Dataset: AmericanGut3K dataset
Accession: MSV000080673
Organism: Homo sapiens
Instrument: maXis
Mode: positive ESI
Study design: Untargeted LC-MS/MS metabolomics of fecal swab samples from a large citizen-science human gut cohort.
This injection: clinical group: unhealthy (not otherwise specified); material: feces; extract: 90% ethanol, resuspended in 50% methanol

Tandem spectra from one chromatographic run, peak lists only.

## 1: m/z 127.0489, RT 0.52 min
83.0830 8
84.9593 28
102.9665 12
109.0437 10
110.0253 15
113.0153 6
127.0491 100

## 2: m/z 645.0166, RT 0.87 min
207.0215 41
213.0068 43
227.0880 36
306.0001 54
320.9290 39
340.2333 54
352.4023 50
425.8042 29
438.1599 50
444.4402 50
472.0448 64
475.6819 100
484.9133 34
500.3185 36
523.9263 61
538.0632 36
544.8794 39
603.0098 32
603.5803 39
603.7612 48
620.8453 41
624.9967 30
641.5090 66
645.0185 91

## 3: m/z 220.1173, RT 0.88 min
90.0546 16
98.0226 3
100.0399 6
116.0344 4
166.0825 6
172.9559 5
184.0963 7
196.9555 4
197.0252 4
202.1071 35
205.9476 10
220.1156 100

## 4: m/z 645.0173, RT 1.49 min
336.9586 61
404.0988 100
438.0248 97
478.8949 72
532.0425 47
544.0019 44
567.1586 61
568.3497 44
571.3951 94
575.9119 92
576.8363 50
620.5695 50
624.9648 78
634.5490 94
641.5109 53
643.0032 67

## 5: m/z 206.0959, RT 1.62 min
77.8869 3
115.0561 2
116.0583 3
118.0640 9
137.0250 4
142.0594 2
144.0812 14
146.0579 23
147.0622 3
159.0917 3
160.0758 4
170.0596 10
176.9739 2
188.0699 100
189.0771 15

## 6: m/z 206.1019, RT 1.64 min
115.0540 3
117.0655 3
118.0607 16
132.0851 5
142.0531 2
143.0720 7
144.0788 12
146.0572 28
147.0579 4
150.0563 5
152.9832 3
159.0883 20
163.1070 4
170.0563 2
186.8911 3
188.0709 100
189.0417 3
189.0791 9

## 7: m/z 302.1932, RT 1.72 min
96.0441 5
102.0907 56
103.0871 7
123.1149 24
129.0994 5
145.0986 7
184.1709 5
188.9733 5
190.9444 5
191.0570 5
198.9038 4
200.8875 6
233.9220 7
248.1125 5
253.8562 6
257.1173 8
257.1870 7
278.1534 7
283.9398 12
285.1782 6
287.0475 7
295.9479 7
302.1942 100

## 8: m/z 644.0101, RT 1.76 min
212.0237 7
292.0454 6
311.0314 7
330.9976 6
416.7816 4
427.0906 4
427.1273 8
445.9294 7
469.9829 4
482.7683 4
498.7413 5
530.5266 7
568.9940 9
574.1627 10
582.0095 13
608.0223 6
609.1910 4
623.1183 5
631.0886 6
641.0093 6
641.4951 5
644.0101 100

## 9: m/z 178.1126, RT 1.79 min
89.0067 44
91.0542 66
97.9913 29
119.0509 100
149.0083 70
149.9228 29
150.0124 52
153.0375 33
168.0461 30
168.9836 49
173.0394 32

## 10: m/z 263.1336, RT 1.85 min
84.9580 8
109.0999 7
126.0928 7
133.0637 7
142.9482 10
166.0900 7
166.9431 10
175.0858 9
175.1482 5
219.0809 8
235.9418 12
236.9926 5
256.9243 8
259.0969 8
261.1282 100
263.1342 50

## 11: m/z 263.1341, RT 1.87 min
199.0218 4
206.0914 4
219.1509 4
238.9952 4
246.0627 6
261.0886 4
261.1300 100
263.1348 26

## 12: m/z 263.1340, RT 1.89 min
114.0668 4
159.0893 3
167.9802 3
176.9647 3
190.9575 3
195.9859 4
218.9391 3
231.0473 4
236.9416 4
239.8466 5
242.8907 3
245.9353 3
247.1000 4
258.0273 2
261.1303 100
263.1364 39

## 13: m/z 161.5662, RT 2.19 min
97.9694 15
104.0291 25
115.9542 19
116.9434 20
119.0027 18
126.0427 100
130.0517 22
131.0265 22
135.0505 67
139.0511 92
139.9822 21
148.0555 88
152.0602 23
159.0638 30

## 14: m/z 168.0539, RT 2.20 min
84.9589 28
113.0350 14
117.0404 8
121.0956 8
126.0398 13
128.1048 8
137.0976 6
139.0511 21
143.9965 5
145.0216 6
147.0412 13
155.0412 9
159.0350 7
168.0533 100

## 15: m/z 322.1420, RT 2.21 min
144.1028 4
150.9489 5
163.8452 4
164.0764 4
215.1675 3
233.0737 4
253.1077 5
256.9099 3
261.1344 15
262.1364 12
263.1353 9
271.0959 5
272.0022 5
282.1384 3
285.0205 5
315.1361 4
320.0087 6
320.1408 100

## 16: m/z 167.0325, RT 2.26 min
79.0541 19
84.9576 31
105.0385 8
119.9571 7
120.0788 7
123.0450 8
123.0605 11
126.0502 10
126.9721 7
130.0543 11
143.0068 10
143.9958 13
144.0522 16
149.0283 7
167.0321 100

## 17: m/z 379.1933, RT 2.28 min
115.9602 7
133.9695 6
154.0853 5
162.1078 9
195.1164 6
216.0884 4
239.1564 6
245.1468 5
247.0730 4
247.7764 7
254.0636 5
267.0640 9
275.0676 5
275.1415 4
276.9538 6
294.0690 6
295.0895 4
306.0811 9
332.2083 6
334.1118 5
361.1476 6
377.1414 17
377.2057 6
379.1922 100

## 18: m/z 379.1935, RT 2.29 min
97.0994 8
129.0369 8
154.9322 9
163.0288 7
165.1105 8
208.9762 4
224.0965 8
228.0672 6
228.1807 7
229.0617 6
236.1192 8
241.0039 7
250.1037 6
257.1099 7
267.9434 8
276.9824 9
287.0380 8
297.9804 4
331.0412 5
341.1404 7
355.2021 5
360.1194 6
361.1576 10
377.1360 23
377.1947 22
379.1941 100

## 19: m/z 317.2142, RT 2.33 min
86.0949 13
102.0906 90
103.0929 21
117.0386 8
123.1153 21
128.1047 17
143.0801 8
159.1168 16
166.9812 11
171.0301 9
187.1125 16
195.9759 13
220.0631 8
231.0793 9
232.8989 10
242.9903 11
253.1794 9
255.2316 11
258.8558 8
260.1358 15
263.0265 10
265.0746 13
276.9690 18
290.8705 14
299.2604 11
314.8711 8
315.1618 10
317.2149 100

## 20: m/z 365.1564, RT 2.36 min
230.0946 2
290.8884 2
305.1556 7
363.1629 100
365.1581 67

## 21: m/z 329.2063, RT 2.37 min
87.0405 5
89.0583 82
90.0624 8
91.0753 2
133.0845 79
134.0891 9
177.1106 50
178.1150 8
195.1234 2
221.1379 6
239.1498 7
283.1744 6
327.2011 100
329.2064 5

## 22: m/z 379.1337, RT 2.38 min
155.0684 6
159.0061 6
162.1256 10
182.0798 12
205.0205 7
209.1195 6
220.0361 12
228.1287 8
229.0695 5
240.1116 7
247.0902 7
251.0781 6
251.1767 6
259.1243 8
268.0746 5
277.0821 6
295.1111 12
319.0935 5
319.1384 7
321.0909 10
321.1155 11
322.1279 6
337.0841 5
361.1353 7
377.0291 7
377.1095 12
377.1439 100
379.1312 86

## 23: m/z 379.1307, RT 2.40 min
76.0088 5
130.0880 4
140.0802 4
153.0634 3
169.1312 4
221.0643 5
233.0661 3
242.9485 3
255.1402 5
263.1496 3
277.0961 3
283.1802 6
291.1142 4
314.3496 4
319.1373 16
321.1310 6
332.0705 4
353.9507 3
355.1179 5
359.0969 6
363.1925 3
365.0430 4
372.2573 5
373.0588 5
377.1440 100
379.1306 64

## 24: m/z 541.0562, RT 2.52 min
156.0109 51
157.0145 5
271.0309 100
272.0352 15
273.0276 9

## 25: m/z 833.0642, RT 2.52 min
271.0285 3
293.0131 100
294.0144 12
295.0103 7
311.0237 3
563.0383 16
564.0403 5
565.0298 4

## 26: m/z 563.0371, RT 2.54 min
161.0081 3
168.1020 3
175.1316 4
214.1512 4
228.0485 4
236.1698 4
246.1240 3
267.0629 3
271.0336 6
292.8639 5
292.9704 4
293.0128 100
294.0192 23
295.0101 13
297.7765 3
310.9865 3
311.0209 6
316.1051 3
323.0728 4
345.1003 3
363.0161 10
439.0699 4
467.5582 4
480.1847 3
481.2677 9
498.3982 3
500.3439 3
520.8320 3

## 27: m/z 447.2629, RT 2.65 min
87.0425 7
89.0584 24
103.0375 50
121.0838 5
124.9958 4
131.0679 6
133.0844 28
134.0893 9
175.1005 4
177.1095 19
178.1175 4
191.0862 8
207.1294 7
219.1183 3
221.1358 6
235.1212 7
279.1426 8
327.2073 4
367.2263 4
383.2205 7
393.2120 18
419.6932 3
428.1371 6
429.2348 100
430.2371 23
445.1245 4
445.2112 3
445.2415 5

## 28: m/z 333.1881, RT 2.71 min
107.0699 7
135.1154 7
149.0030 6
155.0414 6
159.0869 7
174.9914 6
189.0344 5
191.1370 9
201.1259 10
203.1175 7
207.0018 5
208.0560 7
230.0717 6
271.1380 6
273.0951 6
298.0045 5
311.0866 6
327.0671 5
333.1888 100

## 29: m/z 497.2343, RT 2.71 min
98.0566 2
131.0570 3
143.0647 2
143.0922 3
175.1152 2
179.0702 3
201.0891 3
202.0343 2
206.0756 2
297.1494 2
303.0999 2
305.0107 2
317.0933 2
346.9462 2
359.0850 3
365.9040 5
366.0525 2
367.0701 3
375.1060 4
375.1851 2
378.0744 3
430.7445 2
469.2910 2
472.1061 2
490.0543 2
491.8802 2
495.2511 20
497.2343 100

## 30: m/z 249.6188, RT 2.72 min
86.0946 8
115.9588 9
119.0032 7
121.9743 10
127.0419 12
136.9314 6
137.0986 8
139.0499 13
143.0101 13
145.0149 6
161.0659 87
163.0256 29
174.0687 7
183.0768 47
189.0443 26
191.0625 9
205.0419 18
205.0930 68
207.0552 17
211.9293 19
213.0161 7
213.0409 7
225.0590 14
225.9785 6
227.1046 100
228.1057 20
233.0715 44
247.9571 9
